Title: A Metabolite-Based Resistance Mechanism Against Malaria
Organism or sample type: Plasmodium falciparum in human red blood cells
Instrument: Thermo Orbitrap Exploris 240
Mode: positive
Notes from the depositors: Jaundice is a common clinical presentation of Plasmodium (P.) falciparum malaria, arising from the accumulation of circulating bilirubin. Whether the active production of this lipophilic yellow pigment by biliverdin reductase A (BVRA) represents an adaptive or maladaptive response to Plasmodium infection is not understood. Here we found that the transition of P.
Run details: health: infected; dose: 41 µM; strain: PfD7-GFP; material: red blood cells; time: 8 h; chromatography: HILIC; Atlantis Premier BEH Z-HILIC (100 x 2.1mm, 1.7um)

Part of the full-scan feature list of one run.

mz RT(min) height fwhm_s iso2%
850.112 14.52 1.3e5 13 -
889.586 14.52 1.3e5 26 -
838.666 14.52 1.1e5 7 -
893.760 14.52 9.4e4 16 -
842.665 14.53 1.8e5 18 -
838.609 14.53 1.8e5 17 -
590.813 14.53 1.8e5 16 -
794.101 14.53 1.6e5 10 -
889.409 14.53 1.4e5 11 -
802.207 14.53 1.3e5 22 -
893.995 14.53 1.2e5 19 -
846.551 14.53 1.0e5 12 -
283.018 14.53 8.2e4 24 -
797.894 14.55 1.6e5 7 -
798.579 14.55 1.4e5 6 -
842.110 14.55 1.3e5 16 -
800.260 14.55 1.2e5 13 -
889.527 14.55 1.1e5 6 -
843.722 14.56 4.1e5 13 -
891.704 14.56 1.7e5 14 -
838.552 14.56 1.5e5 21 -
887.290 14.56 1.5e5 19 -
858.336 14.56 1.4e5 26 -
896.997 14.56 8.2e4 6 -
892.644 14.56 7.2e4 15 -
798.944 14.58 2.9e5 6 -
794.840 14.58 2.1e5 13 -
843.219 14.58 1.9e5 15 -
800.102 14.58 1.5e5 19 -
800.207 14.58 8.0e4 17 -
839.278 14.58 7.1e4 15 -
840.610 14.59 2.8e5 10 -
887.996 14.59 1.7e5 6 -
850.335 14.59 1.4e5 21 -
887.880 14.59 1.3e5 6 -
896.820 14.59 1.2e5 29 -
800.050 14.59 1.1e5 15 -
838.388 14.59 9.5e4 8 -
688.410 14.59 7.9e4 6 -
795.630 14.59 7.6e4 17 -
887.644 14.59 6.8e4 11 -
796.052 14.61 2.2e5 15 -
796.262 14.61 2.0e5 4 -
756.399 14.61 1.6e5 8 -
758.249 14.61 1.6e5 14 -
756.550 14.61 1.5e5 15 -
894.229 14.61 1.3e5 14 -
795.524 14.61 1.3e5 13 -
886.582 14.61 1.1e5 9 -
839.775 14.61 9.9e4 9 -
798.737 14.61 9.6e4 12 -
837.104 14.61 8.6e4 17 -
98.981 14.61 6.0e4 18 -
218.984 14.61 5.7e4 9 -
891.410 14.62 2.2e5 6 -
846.608 14.62 1.6e5 9 -
887.174 14.62 1.3e5 11 -
844.941 14.62 1.1e5 15 -
794.263 14.62 8.5e4 11 -
98.961 14.62 5.5e4 13 -
759.701 14.64 1.7e5 5 -
839.164 14.64 1.7e5 16 -
723.191 14.64 1.5e5 5 -
723.239 14.64 1.4e5 26 -
858.279 14.64 1.3e5 6 -
891.763 14.64 1.3e5 16 -
843.110 14.64 1.2e5 5 -
756.499 14.64 1.1e5 18 -
886.234 14.64 1.1e5 8 -
894.349 14.64 1.1e5 21 -
844.110 14.64 1.0e5 10 -
61.039 14.64 9.4e4 90 -
849.442 14.64 9.1e4 22 -
98.974 14.64 8.1e4 7 -
802.154 14.64 7.6e4 11 -
758.350 14.64 7.2e4 17 -
234.181 14.65 1.6e5 6 -
839.553 14.65 1.5e5 12 -
887.113 14.65 1.4e5 10 -
844.774 14.65 1.3e5 22 -
886.467 14.65 1.1e5 9 -
887.585 14.65 9.2e4 12 -
795.366 14.65 7.0e4 9 -
171.149 14.67 2.8e5 458 -
840.943 14.67 2.4e5 17 -
837.996 14.67 1.9e5 16 -
793.839 14.67 1.6e5 14 -
759.551 14.69 2.6e5 22 -
723.287 14.69 2.2e5 10 -
721.525 14.69 2.0e5 9 -
850.446 14.69 1.3e5 25 -
797.684 14.69 1.2e5 6 -
116.107 14.69 5.5e4 13 -
125.071 14.69 5.4e4 6 -
839.386 14.70 1.7e5 26 -
839.108 14.70 1.4e5 31 -
799.892 14.70 1.3e5 7 -
723.143 14.72 1.3e5 10 -
842.943 14.72 1.3e5 20 -
837.219 14.72 1.2e5 7 -
799.737 14.72 1.1e5 8 -
798.631 14.72 9.9e4 16 -
813.215 14.72 9.5e4 10 -
756.451 14.72 8.2e4 6 -
848.829 14.72 6.3e4 7 -
798.473 14.73 1.6e5 15 -
754.448 14.73 1.6e5 13 -
795.472 14.73 1.2e5 17 -
794.469 14.73 1.1e5 12 -
882.465 14.73 7.3e4 6 -
142.948 14.73 6.0e4 7 -
721.096 14.75 1.9e5 18 -
794.576 14.75 1.6e5 3 -
838.273 14.75 1.5e5 5 -
887.938 14.75 1.4e5 29 -
892.410 14.75 1.2e5 23 -
887.820 14.75 8.1e4 10 -
896.644 14.76 1.9e5 6 -
896.290 14.76 1.4e5 8 -
794.946 14.76 1.2e5 21 -
846.941 14.78 1.9e5 19 -
887.408 14.78 1.6e5 9 -
848.995 14.78 1.4e5 12 -
882.409 14.78 1.2e5 19 -
893.819 14.78 1.2e5 9 -
793.315 14.78 1.1e5 6 -
795.683 14.78 1.0e5 9 -
194.117 14.79 2.3e5 9 -
779.700 14.79 1.5e5 18 -
893.646 14.79 1.3e5 13 -
798.579 14.79 1.3e5 12 -
794.050 14.79 1.3e5 19 -
838.611 14.79 1.3e5 4 -
892.351 14.79 1.2e5 32 -
888.938 14.79 1.2e5 16 -
453.083 14.79 1.1e5 6 -
843.108 14.79 9.6e4 6 -
844.164 14.81 2.0e5 5 -
798.210 14.81 2.0e5 10 -
449.076 14.81 1.9e5 6 -
794.417 14.81 1.4e5 12 -
794.102 14.81 1.4e5 8 -
756.950 14.81 1.1e5 22 -
847.884 14.81 9.4e4 9 -
562.303 14.81 9.3e4 14 -
887.055 14.81 7.6e4 14 -
69.045 14.81 6.1e4 12 -
98.974 14.81 6.1e4 5 -
757.551 14.82 4.4e5 27 -
800.314 14.82 1.0e5 7 -
805.581 14.84 1.7e5 18 -
838.332 14.84 1.6e5 6 -
800.103 14.84 1.4e5 5 -
846.997 14.84 1.0e5 4 -
723.431 14.84 9.6e4 10 -
754.350 14.84 7.6e4 8 -
166.086 14.84 6.6e4 11 -
799.786 14.85 1.2e5 22 -
800.210 14.85 1.2e5 7 -
890.117 14.85 1.1e5 7 -
894.585 14.85 8.7e4 9 -
795.366 14.85 8.3e4 5 -
797.632 14.87 1.7e5 10 -
721.478 14.87 1.5e5 10 -
779.426 14.87 1.4e5 16 -
839.665 14.87 1.4e5 6 -
892.469 14.87 1.4e5 36 -
857.669 14.87 1.4e5 25 -
798.685 14.87 1.3e5 7 -
800.472 14.87 1.3e5 12 -
888.998 14.87 1.1e5 7 -
287.080 14.87 7.3e4 20 -
844.606 14.88 2.2e5 13 -
794.208 14.88 1.8e5 6 -
896.702 14.88 1.8e5 15 -
721.526 14.88 1.8e5 8 -
896.408 14.88 1.7e5 21 -
858.281 14.88 1.5e5 6 -
893.877 14.88 1.4e5 49 -
758.051 14.88 1.3e5 7 -
839.497 14.88 1.3e5 17 -
838.387 14.88 1.2e5 13 -
798.944 14.88 1.1e5 14 -
758.150 14.88 1.1e5 10 -
845.775 14.88 1.0e5 7 -
885.465 14.88 1.0e5 8 -
802.473 14.88 9.2e4 8 -
889.056 14.88 7.0e4 6 -
838.775 14.90 2.8e5 20 -
843.387 14.90 2.6e5 9 -
842.443 14.90 2.3e5 29 -
795.998 14.90 1.9e5 19 -
794.893 14.90 1.8e5 29 -
887.173 14.90 1.5e5 7 -
839.443 14.90 1.4e5 29 -
846.163 14.90 1.3e5 12 -
846.551 14.90 1.1e5 12 -
885.576 14.90 9.8e4 9 -
794.525 14.90 9.1e4 8 -
424.101 14.90 9.0e4 10 -
688.684 14.90 8.8e4 7 -
759.752 14.90 8.1e4 11 -
889.526 14.92 1.5e5 12 -
845.998 14.92 1.4e5 18 -
889.234 14.92 1.2e5 6 -
887.702 14.92 1.0e5 10 -
896.880 14.92 7.9e4 11 -
792.471 14.92 7.1e4 8 -
755.149 14.93 1.4e5 16 -
805.687 14.93 1.3e5 5 -
794.156 14.93 1.1e5 12 -
759.201 14.95 1.8e5 5 -
845.885 14.95 1.2e5 10 -
839.832 14.95 9.5e4 9 -
760.398 14.95 9.4e4 6 -
756.551 14.95 9.1e4 7 -
849.220 14.95 7.9e4 14 -
239.105 14.95 6.5e4 28 -
882.575 14.95 6.4e4 9 -
798.632 14.96 1.4e5 13 -
838.609 14.96 1.4e5 8 -
845.219 14.96 1.2e5 6 -
893.528 14.96 1.2e5 17 -
758.701 14.96 1.1e5 11 -
888.879 14.96 9.3e4 6 -
793.313 14.96 8.8e4 10 -
882.352 14.96 7.9e4 6 -
844.831 14.98 2.1e5 9 -
805.635 14.98 1.8e5 6 -
896.761 14.98 1.6e5 15 -
758.500 14.98 1.5e5 13 -
210.109 14.98 1.3e5 68 -
837.220 14.98 1.3e5 19 -
888.760 14.98 1.3e5 7 -
893.699 14.98 1.3e5 10 -
837.165 14.98 1.2e5 12 -
839.162 14.98 1.2e5 8 -
847.997 14.98 1.1e5 9 -
846.775 14.99 1.7e5 13 -
395.122 14.99 1.4e5 7 -
839.220 14.99 1.4e5 36 -
888.998 14.99 1.4e5 12 -
850.559 14.99 1.2e5 18 -
843.054 14.99 1.2e5 25 -
887.643 14.99 9.1e4 10 -
850.169 15.01 2.8e5 8 -
796.421 15.01 2.2e5 5 -
892.115 15.01 1.7e5 39 -
794.471 15.01 1.7e5 6 -
843.220 15.01 1.5e5 10 -
793.368 15.01 1.5e5 17 -
759.098 15.01 1.2e5 8 -
754.849 15.01 1.1e5 6 -
795.578 15.01 1.1e5 28 -
757.751 15.01 1.1e5 13 -
888.584 15.01 1.1e5 7 -
846.166 15.01 8.4e4 6 -
885.908 15.01 7.7e4 8 -
844.999 15.01 7.7e4 7 -
886.469 15.01 7.5e4 6 -
389.131 15.01 7.3e4 12 -
793.996 15.02 1.7e5 9 -
886.525 15.02 1.5e5 6 -
894.525 15.02 1.5e5 6 -
802.313 15.02 1.4e5 16 -
779.790 15.02 1.3e5 34 -
813.322 15.02 1.2e5 8 -
890.057 15.04 2.1e5 8 -
844.329 15.04 2.0e5 7 -
894.230 15.04 1.8e5 6 -
688.501 15.04 1.6e5 6 -
891.526 15.05 1.8e5 16 -
889.056 15.05 1.3e5 10 -
887.878 15.05 1.2e5 8 -
795.736 15.05 1.0e5 8 -
885.348 15.05 9.7e4 6 -
894.408 15.05 7.9e4 16 -
352.245 15.05 7.2e4 36 -
723.288 15.07 1.9e5 18 -
794.998 15.07 1.7e5 21 -
890.292 15.07 1.4e5 16 -
847.164 15.07 1.4e5 9 -
756.951 15.07 1.3e5 5 -
847.109 15.07 1.3e5 11 -
779.699 15.07 1.1e5 9 -
801.735 15.07 7.4e4 8 -
794.840 15.08 2.9e5 10 -
794.261 15.08 2.2e5 20 -
844.775 15.08 2.1e5 4 -
805.529 15.08 1.9e5 12 -
850.503 15.08 1.7e5 12 -
756.499 15.08 1.7e5 7 -
892.820 15.08 1.6e5 7 -
896.349 15.08 1.3e5 6 -
765.353 15.08 1.2e5 12 -
885.407 15.08 1.1e5 12 -
793.418 15.08 8.6e4 10 -
800.260 15.10 2.1e5 6 -
756.349 15.10 1.7e5 10 -
799.684 15.10 1.6e5 17 -
842.999 15.10 1.5e5 6 -
839.887 15.10 1.2e5 5 -
840.665 15.11 2.9e5 21 -
840.108 15.11 1.7e5 10 -
802.207 15.11 1.4e5 25 -
896.820 15.11 1.3e5 16 -
759.751 15.11 1.1e5 7 -
287.080 15.11 7.4e4 10 -
319.072 15.13 2.8e5 40 -
797.632 15.13 2.4e5 27 -
896.701 15.13 2.0e5 5 -
839.108 15.13 1.7e5 18 -
889.528 15.13 1.7e5 12 -
793.945 15.13 1.6e5 13 -
793.892 15.13 1.3e5 33 -
890.174 15.13 1.3e5 13 -
688.547 15.13 1.2e5 13 -
848.052 15.13 1.2e5 6 -
888.821 15.13 9.5e4 10 -
801.629 15.13 8.6e4 7 -
845.775 15.13 8.1e4 6 -
759.351 15.15 4.8e5 14 -
794.155 15.15 2.8e5 7 -
723.144 15.15 1.8e5 25 -
805.740 15.15 1.3e5 17 -
885.796 15.15 1.3e5 13 -
892.585 15.15 9.3e4 10 -
850.557 15.15 8.5e4 6 -
840.554 15.16 5.4e5 18 -
796.210 15.16 4.2e5 6 -
844.054 15.16 1.9e5 25 -
837.496 15.16 1.9e5 8 -
894.465 15.16 1.8e5 27 -
846.608 15.16 1.5e5 15 -
846.165 15.16 1.1e5 5 -
845.940 15.16 1.1e5 7 -
250.177 15.16 7.0e4 44 -
838.831 15.18 3.3e5 10 -
721.192 15.18 3.0e5 10 -
793.996 15.18 2.3e5 13 -
800.526 15.18 1.6e5 5 -
799.997 15.18 1.6e5 17 -
838.331 15.18 1.4e5 12 -
894.586 15.18 1.2e5 10 -
794.525 15.18 1.1e5 6 -
125.986 15.19 3.7e5 198 -
838.275 15.19 3.1e5 6 -
723.383 15.19 2.3e5 8 -
887.173 15.19 2.0e5 8 -
893.817 15.19 1.8e5 14 -
798.839 15.19 1.7e5 6 -
723.192 15.19 1.6e5 35 -
797.736 15.19 1.4e5 16 -
837.107 15.19 1.4e5 6 -
802.366 15.19 1.1e5 11 -
813.267 15.19 1.1e5 5 -
799.735 15.19 9.6e4 17 -
796.315 15.21 4.0e5 11 -
840.831 15.21 1.5e5 11 -
893.758 15.21 1.4e5 7 -
889.115 15.21 1.2e5 6 -
760.198 15.21 1.1e5 7 -
352.245 15.21 8.0e4 9 -
800.208 15.22 1.7e5 12 -
805.635 15.22 1.6e5 11 -
755.049 15.22 1.6e5 19 -
199.180 15.22 1.5e5 412 -
846.330 15.22 1.3e5 6 -
688.501 15.22 1.3e5 4 -
888.467 15.22 1.1e5 12 -
849.275 15.22 9.6e4 11 -
850.448 15.24 2.8e5 9 -
840.888 15.24 2.2e5 25 -
755.150 15.24 1.9e5 7 -
896.348 15.24 1.7e5 6 -
894.526 15.24 1.7e5 5 -
893.704 15.24 1.6e5 9 -
894.348 15.24 1.5e5 17 -
758.600 15.24 1.5e5 15 -
796.683 15.24 1.5e5 31 -
887.526 15.24 1.2e5 6 -
793.103 15.24 1.2e5 11 -
890.234 15.24 1.1e5 19 -
839.165 15.25 2.1e5 6 -
795.105 15.25 2.0e5 10 -
758.399 15.25 1.8e5 17 -
843.165 15.25 1.7e5 7 -
885.851 15.25 1.5e5 11 -
858.226 15.25 1.2e5 14 -
886.526 15.25 1.1e5 8 -
888.939 15.25 1.1e5 14 -
849.105 15.25 9.2e4 6 -
800.050 15.27 1.9e5 35 -
891.468 15.27 1.9e5 9 -
887.348 15.27 1.8e5 16 -
723.048 15.27 1.6e5 10 -
839.277 15.27 1.5e5 24 -
886.643 15.27 1.4e5 8 -
758.050 15.27 1.2e5 15 -
759.800 15.27 1.2e5 6 -
